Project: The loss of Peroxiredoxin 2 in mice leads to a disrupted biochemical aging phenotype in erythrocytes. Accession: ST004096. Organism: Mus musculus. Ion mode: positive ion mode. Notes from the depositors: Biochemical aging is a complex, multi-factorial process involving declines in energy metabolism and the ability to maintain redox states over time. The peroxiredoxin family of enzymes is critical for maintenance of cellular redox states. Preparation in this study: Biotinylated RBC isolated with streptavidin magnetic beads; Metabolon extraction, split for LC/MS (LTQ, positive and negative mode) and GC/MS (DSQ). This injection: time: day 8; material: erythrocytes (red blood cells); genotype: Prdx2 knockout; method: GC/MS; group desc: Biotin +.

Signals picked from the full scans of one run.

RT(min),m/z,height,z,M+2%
17.67,135.1,8.7e4,-,-
17.68,266.1,6.1e4,-,-
17.68,414.8,8.1e4,-,-
17.68,295.2,5.7e4,1,-
17.68,355.5,8.6e4,-,-
17.69,192.2,1.6e5,-,-
17.69,327.4,6.8e4,-,-
17.70,339.2,7.0e4,-,-
17.70,279.3,6.7e4,-,-
17.70,78.1,6.1e4,-,-
17.70,222.9,7.8e4,-,-
17.70,268.3,7.0e4,-,-
17.72,357.2,6.1e4,-,-
17.72,280.0,1.7e5,-,-
17.72,415.1,9.6e4,-,-
17.73,148.2,1.7e5,-,-
17.73,59.1,7.2e4,-,-
17.73,188.9,8.0e4,-,-
17.73,103.0,5.9e4,-,-
17.74,219.1,6.2e4,-,-
17.74,204.9,1.2e5,-,-
17.75,197.1,6.4e4,-,-
17.75,134.8,8.8e4,-,-
17.75,115.1,6.2e4,-,-
17.75,206.0,1.7e5,-,-
17.75,134.0,6.2e4,-,-
17.76,190.3,7.9e4,-,-
17.76,78.0,6.7e4,-,-
17.76,342.7,1.1e5,-,-
17.76,163.0,7.8e4,-,-
17.76,179.1,7.5e4,-,-
17.76,222.2,5.8e4,-,-
17.77,223.0,7.4e4,-,-
17.78,190.7,1.6e5,-,-
17.78,268.1,6.5e4,-,-
17.78,253.0,6.1e4,-,-
17.78,72.1,1.2e5,-,-
17.78,149.2,7.8e4,-,-
17.78,248.8,7.0e4,-,-
17.78,146.7,1.7e5,-,-
17.78,131.2,6.2e4,-,-
17.79,280.3,1.0e5,-,-
17.79,265.3,8.6e4,-,-
17.79,204.1,6.1e4,-,-
17.79,145.2,6.0e4,-,-
17.80,177.0,1.2e5,-,-
17.80,194.1,7.8e4,-,-
17.80,55.1,7.6e4,-,-
17.80,78.1,7.1e4,-,-
17.80,328.2,7.5e4,-,-
17.81,192.2,1.3e5,-,-
17.81,279.8,7.3e4,-,-
17.81,96.6,5.9e4,-,-
17.82,430.2,1.0e5,-,-
17.82,415.2,8.5e4,-,-
17.82,176.7,6.0e4,-,-
17.83,340.3,1.1e5,-,-
17.83,284.2,1.1e5,-,-
17.83,97.0,6.7e4,-,-
17.83,268.1,1.2e5,-,-
17.83,415.0,9.3e4,-,-
17.83,95.2,7.2e4,-,-
17.83,135.2,1.0e5,-,-
17.83,118.5,6.1e4,-,-
17.83,103.0,5.9e4,-,-
17.84,163.1,6.3e4,-,-
17.85,269.2,6.7e4,-,-
17.85,279.6,5.8e4,-,-
17.85,280.3,1.4e5,-,-
17.85,343.1,1.3e5,-,-
17.86,96.2,2.3e5,-,-
17.86,210.2,8.0e4,-,-
17.86,401.1,6.4e4,-,-
17.86,55.1,6.1e4,-,-
17.87,279.8,7.6e4,-,-
17.87,119.1,7.1e4,-,-
17.88,265.3,8.4e4,-,-
17.88,190.4,1.3e5,-,-
17.88,326.5,8.6e4,-,-
17.89,264.5,5.8e4,-,-
17.89,204.9,1.3e5,-,-
17.90,342.9,1.3e5,-,-
17.90,220.3,6.1e4,-,-
17.90,132.3,7.7e4,-,-
17.90,146.2,1.2e5,-,-
17.90,430.3,8.9e4,-,-
17.90,204.2,7.1e4,-,-
17.90,223.3,6.9e4,-,-
17.91,251.1,8.5e4,-,-
17.91,179.1,5.8e4,-,-
17.92,249.0,1.1e5,-,-
17.92,135.2,8.5e4,-,-
17.92,416.3,6.7e4,-,-
17.92,295.1,6.0e4,-,-
17.92,176.9,8.8e4,-,-
17.92,134.0,6.4e4,-,-
17.93,356.2,6.7e4,-,-
17.93,77.0,6.3e4,-,-
17.93,219.1,6.0e4,-,-
17.93,221.4,1.1e5,-,-
17.93,266.3,6.8e4,-,-
17.94,210.2,8.0e4,-,-
17.94,115.1,5.9e4,-,-
17.95,82.0,6.7e4,-,-
17.95,251.1,5.9e4,-,-
17.95,401.2,5.8e4,-,-
17.96,134.4,6.9e4,-,-
17.97,340.2,7.3e4,-,-
17.97,71.1,6.7e4,-,-
17.97,148.3,7.3e4,-,-
17.97,71.8,5.7e4,-,-
17.98,344.0,5.9e4,-,-
17.98,280.4,1.9e5,-,-
17.99,401.0,7.6e4,1,-
17.99,202.9,6.0e4,-,-
17.99,197.2,5.7e4,-,-
17.99,177.2,9.7e4,-,-
18.00,149.1,7.3e4,-,-
18.00,279.5,6.7e4,-,-
18.01,146.1,5.8e4,-,-
